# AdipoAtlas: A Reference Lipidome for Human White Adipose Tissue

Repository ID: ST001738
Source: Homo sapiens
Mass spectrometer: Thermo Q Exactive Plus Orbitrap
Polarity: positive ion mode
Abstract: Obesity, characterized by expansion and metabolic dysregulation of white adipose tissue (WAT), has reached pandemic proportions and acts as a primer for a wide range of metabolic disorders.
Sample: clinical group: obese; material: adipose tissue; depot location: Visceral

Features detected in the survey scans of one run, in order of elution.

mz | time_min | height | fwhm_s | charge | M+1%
226.951 | 16.05 | 3.0e6 | 5 | - | -
214.084 | 16.06 | 2.6e6 | 18 | - | -
837.636 | 16.07 | 7.2e6 | 39 | - | -
141.000 | 16.08 | 7.7e6 | 5 | - | -
214.095 | 16.08 | 2.2e6 | 19 | - | -
158.027 | 16.09 | 2.5e7 | 8 | - | -
141.000 | 16.15 | 7.7e6 | 5 | - | -
103.956 | 16.15 | 2.1e6 | 9 | - | -
215.089 | 16.15 | 2.4e6 | 3 | - | -
214.084 | 16.16 | 2.4e6 | 8 | - | -
144.982 | 16.18 | 8.8e6 | 12 | - | -
146.980 | 16.18 | 4.2e6 | 3 | - | -
158.027 | 16.22 | 2.6e7 | 8 | 1 | 7
141.000 | 16.22 | 8.2e6 | 3 | - | -
149.023 | 16.23 | 2.5e6 | 26 | - | -
159.011 | 16.24 | 2.2e6 | 3 | - | -
100.076 | 16.25 | 5.0e6 | 19 | - | -
214.084 | 16.27 | 2.6e6 | 8 | - | -
159.011 | 16.30 | 2.1e6 | 7 | - | -
817.710 | 16.31 | 8.8e6 | 35 | - | -
226.951 | 16.33 | 2.8e6 | 4 | - | -
838.640 | 16.34 | 4.2e6 | 37 | - | -
818.714 | 16.34 | 2.6e6 | 34 | - | -
816.707 | 16.34 | 1.5e7 | 36 | - | -
821.662 | 16.34 | 1.0e7 | 36 | 1 | 56
141.000 | 16.34 | 8.0e6 | 4 | - | -
214.095 | 16.34 | 2.0e6 | 15 | 1 | 11
214.084 | 16.38 | 2.8e6 | 10 | - | -
158.027 | 16.40 | 2.5e7 | 8 | - | -
144.982 | 16.41 | 9.3e6 | 8 | - | -
103.956 | 16.41 | 2.2e6 | 8 | - | -
226.951 | 16.42 | 2.9e6 | 6 | - | -
214.084 | 16.42 | 2.4e6 | 9 | - | -
199.189 | 16.42 | 2.4e6 | 297 | - | -
158.027 | 16.46 | 2.8e7 | 7 | - | -
216.085 | 16.48 | 1.7e7 | 198 | 1 | 12
141.000 | 16.48 | 8.6e6 | 7 | - | -
214.095 | 16.49 | 2.4e6 | 11 | - | -
149.023 | 16.53 | 2.5e6 | 3 | - | -
158.027 | 16.53 | 2.6e7 | 2 | - | -
141.000 | 16.53 | 8.4e6 | 4 | - | -
118.087 | 16.53 | 2.1e6 | 4 | - | -
159.011 | 16.54 | 2.3e6 | 10 | - | -
214.084 | 16.56 | 2.6e6 | 7 | - | -
226.951 | 16.57 | 2.8e6 | 6 | - | -
146.980 | 16.60 | 4.7e6 | 3 | - | -
158.027 | 16.60 | 2.6e7 | 4 | - | -
141.000 | 16.60 | 8.5e6 | 5 | - | -
215.089 | 16.60 | 2.7e6 | 26 | - | -
149.023 | 16.60 | 2.5e6 | 7 | - | -
103.132 | 16.61 | 1.0e7 | 4 | - | -
103.956 | 16.63 | 2.1e6 | 11 | - | -
158.027 | 16.64 | 2.5e7 | 7 | - | -
840.707 | 16.66 | 2.1e6 | 12 | 1 | 63
141.000 | 16.66 | 7.2e6 | 2 | - | -
144.982 | 16.69 | 9.6e6 | 73 | - | -
149.023 | 16.70 | 2.4e6 | 8 | - | -
141.000 | 16.73 | 7.6e6 | 4 | - | -
146.980 | 16.74 | 3.9e6 | 5 | - | -
842.723 | 16.79 | 9.8e6 | 34 | 1 | 58
863.652 | 16.79 | 5.6e6 | 31 | - | -
214.085 | 16.79 | 3.0e6 | 18 | - | -
141.000 | 16.79 | 7.8e6 | 3 | - | -
847.678 | 16.79 | 7.0e6 | 32 | 1 | 63
118.087 | 16.80 | 2.2e6 | 21 | - | -
226.951 | 16.81 | 3.3e6 | 43 | - | -
149.023 | 16.81 | 2.4e6 | 4 | - | -
864.656 | 16.82 | 3.3e6 | 30 | - | -
159.011 | 16.82 | 2.3e6 | 13 | - | -
146.980 | 16.84 | 4.3e6 | 15 | - | -
100.076 | 16.85 | 4.9e6 | 12 | - | -
149.023 | 16.86 | 2.8e6 | 7 | - | -
212.074 | 16.87 | 2.3e6 | 348 | - | -
677.551 | 16.88 | 3.5e6 | 10 | 1 | 47
141.000 | 16.89 | 8.0e6 | 5 | - | -
672.596 | 16.89 | 4.1e6 | 13 | - | -
159.030 | 16.91 | 2.0e6 | 17 | - | -
889.668 | 16.95 | 3.7e6 | 13 | 1 | 61
214.085 | 16.96 | 2.2e6 | 15 | - | -
141.000 | 16.98 | 8.2e6 | 7 | - | -
873.694 | 16.98 | 5.6e6 | 17 | 1 | 58
158.027 | 16.98 | 2.6e7 | 18 | - | -
149.023 | 16.98 | 2.6e6 | 16 | - | -
103.956 | 17.00 | 2.2e6 | 13 | - | -
118.087 | 17.00 | 2.1e6 | 8 | - | -
745.631 | 17.02 | 9.2e6 | 11 | 1 | 52
761.605 | 17.02 | 4.8e6 | 12 | 1 | 64
740.676 | 17.04 | 2.5e7 | 16 | - | -
215.089 | 17.04 | 2.9e6 | 74 | - | -
159.011 | 17.04 | 2.0e6 | 6 | - | -
214.085 | 17.06 | 2.2e6 | 11 | - | -
118.087 | 17.06 | 2.0e6 | 5 | - | -
741.679 | 17.07 | 1.3e7 | 16 | 1 | 26
214.095 | 17.11 | 2.2e6 | 40 | - | -
214.085 | 17.11 | 2.4e6 | 17 | - | -
100.076 | 17.13 | 4.7e6 | 10 | - | -
892.738 | 17.15 | 2.2e6 | 17 | 1 | 70
771.647 | 17.17 | 1.8e7 | 18 | 1 | 50
787.621 | 17.17 | 9.1e6 | 17 | 1 | 52
141.000 | 17.17 | 8.0e6 | 8 | - | -
100.076 | 17.17 | 4.3e6 | 4 | - | -
766.692 | 17.20 | 7.6e7 | 19 | 1 | 53
103.956 | 17.20 | 2.0e6 | 10 | - | -
158.027 | 17.24 | 2.5e7 | 3 | - | -
141.000 | 17.26 | 7.6e6 | 2 | - | -
118.087 | 17.27 | 2.0e6 | 15 | - | -
159.011 | 17.28 | 2.1e6 | 10 | - | -
813.636 | 17.32 | 8.3e6 | 31 | - | -
214.085 | 17.35 | 2.0e6 | 6 | - | -
141.000 | 17.36 | 8.1e6 | 9 | - | -
100.076 | 17.36 | 5.2e6 | 12 | - | -
149.023 | 17.36 | 2.3e6 | 11 | - | -
214.095 | 17.42 | 2.3e6 | 21 | - | -
894.754 | 17.43 | 1.1e7 | 41 | 1 | 67
899.709 | 17.43 | 3.0e6 | 22 | - | -
226.951 | 17.44 | 2.0e6 | 18 | - | -
141.000 | 17.49 | 8.0e6 | 4 | - | -
214.084 | 17.51 | 2.3e6 | 19 | - | -
149.023 | 17.52 | 2.3e6 | 18 | - | -
141.000 | 17.53 | 7.8e6 | 3 | - | -
103.956 | 17.53 | 2.0e6 | 16 | - | -
158.027 | 17.54 | 2.7e7 | 26 | - | -
214.084 | 17.56 | 2.2e6 | 10 | - | -
159.011 | 17.59 | 2.0e6 | 13 | - | -
100.076 | 17.61 | 5.0e6 | 2 | - | -
799.669 | 17.61 | 2.9e6 | 33 | - | -
146.980 | 17.62 | 3.3e6 | 5 | - | -
141.000 | 17.62 | 8.2e6 | 7 | - | -
100.076 | 17.62 | 4.7e6 | 9 | - | -
797.662 | 17.63 | 1.8e7 | 32 | 1 | 56
814.640 | 17.63 | 4.7e6 | 31 | 1 | 26
146.980 | 17.64 | 3.6e6 | 3 | - | -
896.760 | 17.64 | 2.3e6 | 42 | - | -
868.738 | 17.69 | 1.1e7 | 57 | 1 | 58
214.084 | 17.69 | 2.3e6 | 7 | - | -
214.085 | 17.71 | 2.1e6 | 4 | - | -
214.095 | 17.71 | 2.0e6 | 16 | - | -
840.655 | 17.75 | 6.4e6 | 23 | 1 | 29
825.685 | 17.75 | 4.2e6 | 25 | - | -
823.678 | 17.79 | 2.5e7 | 25 | 1 | 55
839.652 | 17.79 | 1.1e7 | 25 | - | -
149.023 | 17.79 | 2.1e6 | 6 | - | -
158.027 | 17.81 | 2.6e7 | 7 | 1 | 7
141.000 | 17.81 | 8.4e6 | 9 | - | -
214.095 | 17.81 | 2.2e6 | 17 | - | -
144.982 | 17.87 | 6.5e6 | 4 | - | -
100.076 | 17.88 | 4.8e6 | 13 | - | -
100.076 | 17.92 | 4.9e6 | 5 | - | -
159.011 | 17.92 | 2.1e6 | 10 | - | -
856.738 | 17.92 | 2.1e6 | 18 | - | -
842.723 | 17.93 | 3.1e6 | 13 | - | -
149.023 | 17.93 | 2.3e6 | 12 | - | -
100.076 | 18.00 | 4.8e6 | 3 | - | -
918.754 | 18.00 | 2.3e6 | 16 | 1 | 68
158.027 | 18.01 | 2.6e7 | 6 | - | -
141.000 | 18.02 | 8.0e6 | 5 | - | -
100.076 | 18.02 | 4.3e6 | 3 | - | -
100.076 | 18.05 | 4.9e6 | 11 | - | -
214.085 | 18.06 | 2.6e6 | 5 | - | -
146.980 | 18.09 | 3.7e6 | 18 | - | -
214.084 | 18.10 | 2.3e6 | 11 | - | -
754.691 | 18.13 | 2.4e6 | 15 | - | -
158.027 | 18.15 | 2.5e7 | 2 | 1 | 7
141.000 | 18.16 | 8.0e6 | 7 | - | -
149.023 | 18.16 | 2.2e6 | 7 | - | -
850.697 | 18.18 | 1.2e7 | 48 | - | -
158.027 | 18.20 | 2.5e7 | 4 | - | -
214.084 | 18.20 | 2.6e6 | 10 | - | -
146.980 | 18.21 | 3.6e6 | 8 | - | -
867.675 | 18.21 | 2.0e6 | 22 | - | -
849.694 | 18.22 | 2.0e7 | 48 | - | -
865.668 | 18.22 | 9.6e6 | 25 | - | -
851.700 | 18.22 | 3.7e6 | 29 | - | -
226.951 | 18.22 | 2.4e6 | 98 | - | -
780.707 | 18.24 | 9.1e6 | 18 | - | -
141.000 | 18.25 | 7.6e6 | 3 | - | -
866.671 | 18.25 | 5.5e6 | 46 | - | -
214.095 | 18.26 | 2.0e6 | 14 | - | -
781.710 | 18.26 | 4.8e6 | 20 | - | -
159.011 | 18.27 | 2.3e6 | 10 | - | -
100.076 | 18.29 | 4.8e6 | 6 | - | -
158.027 | 18.30 | 2.5e7 | 6 | - | -
144.982 | 18.31 | 8.0e6 | 44 | 1 | 6
141.000 | 18.31 | 7.5e6 | 2 | - | -
149.023 | 18.31 | 2.5e6 | 35 | - | -
141.000 | 18.33 | 8.0e6 | 5 | - | -
158.027 | 18.37 | 2.4e7 | 3 | - | -
811.678 | 18.38 | 2.1e6 | 35 | 1 | 58
214.084 | 18.40 | 2.7e6 | 10 | - | -
806.723 | 18.42 | 1.3e7 | 32 | 1 | 57
100.076 | 18.42 | 4.5e6 | 5 | - | -
214.085 | 18.44 | 2.4e6 | 17 | - | -
158.027 | 18.45 | 2.5e7 | 4 | - | -
214.095 | 18.45 | 2.1e6 | 19 | 1 | 13
158.027 | 18.49 | 2.5e7 | 3 | - | -
100.076 | 18.50 | 4.7e6 | 10 | - | -
844.738 | 18.53 | 9.8e7 | 50 | 1 | 60
141.000 | 18.55 | 6.8e6 | 2 | - | -
159.011 | 18.56 | 2.2e6 | 9 | - | -
214.084 | 18.58 | 2.3e6 | 8 | - | -
158.027 | 18.63 | 2.6e7 | 4 | - | -
141.000 | 18.63 | 7.7e6 | 3 | - | -
146.980 | 18.65 | 3.6e6 | 6 | - | -
100.076 | 18.66 | 4.9e6 | 5 | - | -
925.725 | 18.66 | 2.0e6 | 18 | - | -
141.000 | 18.70 | 8.7e6 | 11 | - | -
146.980 | 18.70 | 3.4e6 | 3 | - | -
214.084 | 18.70 | 2.4e6 | 10 | - | -
158.027 | 18.71 | 2.4e7 | 3 | 1 | 7
158.027 | 18.73 | 2.5e7 | 7 | - | -
103.956 | 18.73 | 2.0e6 | 11 | - | -
146.980 | 18.74 | 3.6e6 | 20 | - | -
215.089 | 18.79 | 2.8e6 | 67 | - | -
873.694 | 18.79 | 2.1e6 | 13 | - | -
198.185 | 18.80 | 1.6e7 | 93 | - | -
868.738 | 18.80 | 8.6e6 | 15 | 1 | 58
100.076 | 18.81 | 4.0e6 | 2 | - | -
837.694 | 18.82 | 3.0e6 | 17 | - | -
149.023 | 18.82 | 2.1e6 | 8 | - | -
214.084 | 18.84 | 2.3e6 | 15 | - | -
832.738 | 18.85 | 1.6e7 | 21 | - | -
141.000 | 18.86 | 7.7e6 | 4 | - | -
158.027 | 18.87 | 2.6e7 | 6 | 1 | 7
894.754 | 18.88 | 1.5e7 | 20 | - | -
833.742 | 18.88 | 9.9e6 | 20 | 1 | 28
899.709 | 18.90 | 3.4e6 | 16 | 1 | 68
159.011 | 18.90 | 2.3e6 | 36 | 1 | 9
895.757 | 18.91 | 9.6e6 | 20 | - | -
100.076 | 18.91 | 4.6e6 | 4 | - | -
141.000 | 18.94 | 7.8e6 | 4 | - | -
158.027 | 18.96 | 2.4e7 | 3 | - | -
891.683 | 18.97 | 8.5e6 | 20 | 1 | 58
144.982 | 18.98 | 7.1e6 | 2 | - | -
875.709 | 18.99 | 1.9e7 | 19 | 1 | 61
214.084 | 19.00 | 2.3e6 | 4 | - | -
144.982 | 19.05 | 7.4e6 | 8 | - | -
158.027 | 19.06 | 2.4e7 | 12 | 1 | 7
917.699 | 19.09 | 6.4e6 | 16 | 1 | 66
896.770 | 19.10 | 1.1e8 | 17 | 1 | 64
149.023 | 19.10 | 2.4e6 | 29 | - | -
901.725 | 19.11 | 1.5e7 | 16 | 1 | 67
214.084 | 19.14 | 2.5e6 | 13 | - | -
144.982 | 19.15 | 7.1e6 | 8 | - | -
141.000 | 19.17 | 7.5e6 | 8 | - | -
214.095 | 19.17 | 2.1e6 | 8 | - | -
215.089 | 19.18 | 2.7e6 | 7 | - | -
774.666 | 19.20 | 3.2e6 | 10 | 1 | 32
199.189 | 19.21 | 2.5e6 | 176 | - | -
158.027 | 19.21 | 2.4e7 | 4 | - | -
789.636 | 19.22 | 2.3e6 | 10 | 1 | 60
768.707 | 19.23 | 7.0e7 | 15 | 1 | 52
773.662 | 19.23 | 6.0e6 | 10 | - | -
705.582 | 19.24 | 2.0e6 | 9 | 1 | 50
683.600 | 19.25 | 2.9e6 | 12 | 1 | 53
700.627 | 19.26 | 1.5e7 | 12 | 1 | 47
102.128 | 19.27 | 1.1e8 | 2 | 1 | 7
144.982 | 19.27 | 7.3e6 | 8 | - | -
100.076 | 19.27 | 4.6e6 | 17 | - | -
146.980 | 19.27 | 3.3e6 | 8 | - | -
771.717 | 19.27 | 2.0e6 | 14 | - | -
158.027 | 19.28 | 2.3e7 | 8 | - | -
214.084 | 19.29 | 2.4e6 | 12 | - | -
815.652 | 19.31 | 7.0e6 | 12 | 1 | 55
799.678 | 19.32 | 1.8e7 | 13 | 1 | 54
859.757 | 19.32 | 7.7e6 | 33 | 1 | 36
102.128 | 19.33 | 1.0e8 | 3 | - | -
141.000 | 19.34 | 7.0e6 | 5 | - | -
215.089 | 19.34 | 2.3e6 | 5 | - | -
858.754 | 19.34 | 1.3e7 | 34 | - | -
214.084 | 19.35 | 2.4e6 | 19 | - | -
214.095 | 19.36 | 2.0e6 | 24 | - | -
798.735 | 19.37 | 2.2e6 | 12 | - | -
920.769 | 19.38 | 2.3e7 | 16 | 1 | 68
102.128 | 19.41 | 9.1e7 | 6 | 1 | 7
141.000 | 19.41 | 6.5e6 | 6 | - | -
521.456 | 19.41 | 2.7e6 | 23 | 1 | 39
158.027 | 19.44 | 2.1e7 | 3 | - | -
826.697 | 19.45 | 1.1e7 | 33 | - | -
946.785 | 19.46 | 1.0e7 | 18 | 1 | 83
820.698 | 19.46 | 3.1e6 | 31 | - | -
100.076 | 19.47 | 4.8e6 | 12 | - | -
158.027 | 19.47 | 2.2e7 | 6 | - | -
841.667 | 19.47 | 7.9e6 | 31 | 1 | 56
144.982 | 19.47 | 5.5e6 | 4 | - | -
825.694 | 19.48 | 2.0e7 | 33 | - | -
141.000 | 19.48 | 7.2e6 | 5 | - | -
827.700 | 19.48 | 3.6e6 | 32 | - | -
102.128 | 19.52 | 8.8e7 | 6 | - | -
103.132 | 19.56 | 5.9e6 | 4 | - | -
215.089 | 19.57 | 2.5e6 | 20 | - | -
214.085 | 19.57 | 2.0e6 | 11 | - | -
144.982 | 19.58 | 6.2e6 | 7 | - | -
102.128 | 19.60 | 8.7e7 | 4 | - | -
102.128 | 19.64 | 9.1e7 | 7 | - | -
820.779 | 19.65 | 2.5e6 | 3 | 1 | 51
102.128 | 19.66 | 8.6e7 | 3 | 1 | 7
144.982 | 19.66 | 5.6e6 | 4 | - | -
158.027 | 19.66 | 2.2e7 | 6 | - | -
214.084 | 19.66 | 2.0e6 | 6 | - | -
884.770 | 19.67 | 5.8e6 | 31 | - | -
102.128 | 19.69 | 8.9e7 | 3 | - | -
102.128 | 19.71 | 8.7e7 | 3 | - | -
144.982 | 19.72 | 6.5e6 | 26 | 1 | 7
885.773 | 19.72 | 4.1e6 | 28 | 1 | 33
215.089 | 19.72 | 2.4e6 | 12 | - | -
102.128 | 19.73 | 9.7e7 | 3 | 1 | 8
158.027 | 19.73 | 2.3e7 | 3 | 1 | 6
198.185 | 19.73 | 1.2e7 | 21 | - | -
141.000 | 19.76 | 7.5e6 | 3 | - | -
100.076 | 19.79 | 4.6e6 | 8 | - | -
146.980 | 19.79 | 2.8e6 | 19 | - | -
158.027 | 19.80 | 2.3e7 | 4 | 1 | 8
102.128 | 19.82 | 8.9e7 | 4 | - | -
214.084 | 19.82 | 2.1e6 | 15 | - | -
141.000 | 19.84 | 7.2e6 | 8 | - | -
782.723 | 19.85 | 3.6e6 | 14 | 1 | 54
846.796 | 19.88 | 3.3e6 | 6 | 1 | 58
146.980 | 19.92 | 2.8e6 | 27 | - | -
867.683 | 19.92 | 8.7e6 | 29 | 1 | 62
846.796 | 19.92 | 3.9e6 | 4 | 1 | 58
851.709 | 19.93 | 2.7e7 | 28 | - | -
853.716 | 19.93 | 5.5e6 | 18 | 1 | 22
846.720 | 19.93 | 2.5e6 | 8 | 1 | 66
211.686 | 19.93 | 2.0e6 | 6 | - | -
158.027 | 19.95 | 2.0e7 | 2 | - | -
214.095 | 19.96 | 2.0e6 | 16 | - | -
849.763 | 19.97 | 3.0e7 | 18 | 1 | 16
852.713 | 19.97 | 1.7e7 | 23 | - | -
211.686 | 19.97 | 2.1e6 | 11 | - | -
158.027 | 19.98 | 2.0e7 | 2 | - | -
100.076 | 19.98 | 4.4e6 | 15 | - | -
215.089 | 19.98 | 2.2e6 | 16 | - | -
846.711 | 19.99 | 4.2e6 | 19 | 1 | 63
214.084 | 19.99 | 2.2e6 | 5 | - | -
158.027 | 20.00 | 2.0e7 | 3 | - | -
159.011 | 20.03 | 2.2e6 | 9 | - | -
103.132 | 20.04 | 5.3e6 | 4 | - | -
872.813 | 20.04 | 2.1e6 | 4 | 1 | 65
158.027 | 20.05 | 1.8e7 | 3 | - | -
141.000 | 20.06 | 6.6e6 | 5 | - | -
102.128 | 20.07 | 7.1e7 | 3 | - | -
216.085 | 20.07 | 1.3e7 | 4 | - | -
231.116 | 20.07 | 7.7e6 | 6 | - | -
103.132 | 20.11 | 5.7e6 | 3 | - | -
214.084 | 20.12 | 2.2e6 | 12 | - | -
102.128 | 20.14 | 8.5e7 | 3 | - | -
141.000 | 20.14 | 6.4e6 | 2 | - | -
870.754 | 20.15 | 4.8e6 | 16 | 1 | 66
158.027 | 20.16 | 2.4e7 | 9 | - | -
102.128 | 20.17 | 8.2e7 | 4 | - | -
923.788 | 20.17 | 3.0e7 | 24 | 1 | 35
102.128 | 20.17 | 8.4e7 | 2 | - | -
214.084 | 20.17 | 2.0e6 | 5 | - | -
922.785 | 20.19 | 4.6e7 | 23 | - | -
102.530 | 20.19 | 2.1e6 | 20 | - | -
141.000 | 20.24 | 6.8e6 | 3 | - | -
102.128 | 20.24 | 9.7e7 | 2 | - | -
948.801 | 20.25 | 1.5e7 | 14 | 1 | 66
100.076 | 20.25 | 4.4e6 | 10 | - | -
215.089 | 20.25 | 2.2e6 | 5 | - | -
158.027 | 20.27 | 2.4e7 | 9 | - | -
141.000 | 20.27 | 8.3e6 | 4 | - | -
102.128 | 20.28 | 1.0e8 | 6 | 1 | 7
100.076 | 20.28 | 4.3e6 | 3 | - | -
927.740 | 20.28 | 2.7e6 | 18 | - | -
144.982 | 20.29 | 5.9e6 | 8 | - | -
214.084 | 20.30 | 2.0e6 | 12 | - | -
102.128 | 20.31 | 1.0e8 | 3 | 1 | 0
782.723 | 20.32 | 9.8e6 | 11 | 1 | 51
215.089 | 20.33 | 2.4e6 | 26 | - | -
872.813 | 20.33 | 2.0e6 | 3 | - | -
158.027 | 20.38 | 2.2e7 | 6 | - | -
214.085 | 20.38 | 2.2e6 | 16 | - | -
893.699 | 20.39 | 9.0e6 | 54 | - | -
100.076 | 20.40 | 4.7e6 | 20 | - | -
144.982 | 20.41 | 5.2e6 | 23 | - | -
808.738 | 20.43 | 3.5e7 | 16 | 1 | 56
877.725 | 20.43 | 2.6e7 | 53 | 1 | 65
894.702 | 20.43 | 5.7e6 | 54 | 1 | 32
873.728 | 20.43 | 2.5e6 | 11 | 1 | 32
102.128 | 20.44 | 8.2e7 | 5 | - | -
876.782 | 20.45 | 4.8e6 | 28 | 1 | 14
102.128 | 20.49 | 7.3e7 | 4 | - | -
141.000 | 20.49 | 6.5e6 | 3 | - | -
103.132 | 20.51 | 4.9e6 | 2 | - | -
100.087 | 20.51 | 3.4e6 | 5 | - | -
898.830 | 20.51 | 2.0e6 | 6 | 1 | 89
158.027 | 20.53 | 2.1e7 | 4 | - | -
141.000 | 20.53 | 7.3e6 | 5 | - | -
904.744 | 20.56 | 1.1e7 | 35 | 1 | 31
159.011 | 20.56 | 2.3e6 | 17 | - | -
834.754 | 20.56 | 7.2e7 | 17 | 1 | 56
214.095 | 20.58 | 2.1e6 | 12 | - | -
102.128 | 20.60 | 8.3e7 | 3 | - | -
902.797 | 20.60 | 3.3e6 | 25 | - | -
214.084 | 20.62 | 2.1e6 | 8 | - | -
158.027 | 20.65 | 2.3e7 | 7 | - | -
872.813 | 20.65 | 2.9e6 | 5 | 1 | 63
102.128 | 20.66 | 8.1e7 | 3 | - | -
102.128 | 20.69 | 8.4e7 | 4 | - | -
